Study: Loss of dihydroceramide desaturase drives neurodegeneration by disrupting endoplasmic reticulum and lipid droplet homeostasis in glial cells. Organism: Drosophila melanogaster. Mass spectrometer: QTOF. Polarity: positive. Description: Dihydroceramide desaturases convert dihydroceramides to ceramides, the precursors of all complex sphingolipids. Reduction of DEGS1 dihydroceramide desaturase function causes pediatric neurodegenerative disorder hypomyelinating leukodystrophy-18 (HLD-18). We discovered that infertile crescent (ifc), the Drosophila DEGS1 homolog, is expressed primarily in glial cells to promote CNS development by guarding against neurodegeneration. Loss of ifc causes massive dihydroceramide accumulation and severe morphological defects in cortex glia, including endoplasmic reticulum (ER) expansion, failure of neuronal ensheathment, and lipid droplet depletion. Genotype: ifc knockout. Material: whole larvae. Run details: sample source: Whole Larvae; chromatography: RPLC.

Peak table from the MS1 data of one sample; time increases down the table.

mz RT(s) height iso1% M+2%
610.573 912 7.7e3 - -
425.363 912 4.1e3 34 -
543.402 912 3.9e3 - -
209.190 912 2.8e3 - -
1549.030 912 2.6e3 87 -
1406.020 912 2.3e3 87 36
774.529 912 1.4e3 - -
657.494 913 4.3e3 44 -
582.509 913 3.3e3 - -
553.458 913 1.8e3 51 -
611.576 913 3.2e3 - -
962.668 913 3.1e3 63 22
420.321 913 2.4e3 - -
743.536 913 1.5e3 - -
1571.010 913 1.4e3 104 -
776.595 914 5.5e3 44 -
948.653 914 1.5e3 - -
899.503 914 3.6e3 43 19
453.394 915 7.4e3 37 -
905.512 915 4.9e3 54 16
1001.799 915 2.7e3 67 26
271.227 915 2.3e3 22 -
97.075 915 1.8e3 - -
509.360 916 4.4e3 35 -
848.637 916 1.6e3 - -
600.520 917 2.0e3 - -
792.551 917 3.4e3 - -
765.547 918 8.1e3 - -
521.381 918 3.8e3 33 -
914.512 918 1.7e3 - -
769.500 918 7.1e3 48 -
791.544 918 2.7e3 101 -
640.587 919 2.1e3 - -
791.482 919 1.7e3 44 -
889.528 919 3.5e3 51 21
793.557 919 1.6e3 - -
1470.052 919 1.5e3 88 43
940.526 920 2.7e3 59 -
864.514 920 1.9e3 44 48
684.458 920 1.7e3 48 -
840.622 920 9.4e3 53 17
872.538 920 8.0e3 52 17
862.512 920 2.8e3 - -
980.514 920 2.4e3 58 29
911.671 920 1.9e3 63 -
662.475 921 9.6e3 43 -
599.389 921 5.9e3 42 10
550.380 921 2.7e3 25 -
593.373 921 1.8e3 - -
571.456 921 1.6e3 - -
636.592 922 3.9e3 - -
1564.128 922 3.4e3 97 53
616.378 922 1.7e3 - -
198.953 922 1.4e3 - -
596.524 922 4.4e3 40 -
301.237 922 2.3e3 - -
368.425 922 1.9e3 - -
123.087 922 1.6e3 - -
122.054 922 1.5e3 - -
570.455 923 4.2e3 - -
582.510 923 3.9e3 43 -
191.179 923 2.8e3 - -
97.064 923 2.1e3 - -
355.284 923 1.8e3 39 -
506.454 923 3.7e3 31 -
575.410 923 3.2e3 40 -
830.491 923 2.9e3 55 25
568.493 923 2.4e3 47 -
121.101 923 1.6e3 - -
824.486 923 1.5e3 54 -
209.190 924 5.1e3 22 -
534.412 924 4.6e3 - -
677.495 924 1.7e3 - -
484.472 924 9.4e3 36 9
538.447 924 6.1e3 36 -
637.596 924 1.9e3 - -
747.519 925 5.3e3 50 -
543.402 925 4.1e3 51 -
57.070 925 1.9e3 - -
577.510 925 1.7e3 - -
690.539 925 1.4e3 50 -
676.491 925 4.1e3 - -
1458.052 926 1.9e3 103 -
1500.031 926 1.4e3 93 66
1496.064 927 4.8e3 85 40
1450.487 928 1.8e3 58 -
1449.987 928 9.5e3 107 47
801.611 928 7.0e3 81 30
1471.970 928 3.3e3 115 48
1518.049 929 2.4e3 109 54
397.347 929 2.2e3 - -
674.556 929 8.8e3 46 17
750.516 929 2.7e3 - -
755.470 929 1.7e3 - -
282.279 930 2.7e3 - -
772.562 930 2.1e3 - -
794.576 930 1.7e3 - -
799.533 930 3.7e3 52 23
712.512 930 2.3e3 61 -
512.503 930 1.7e3 - -
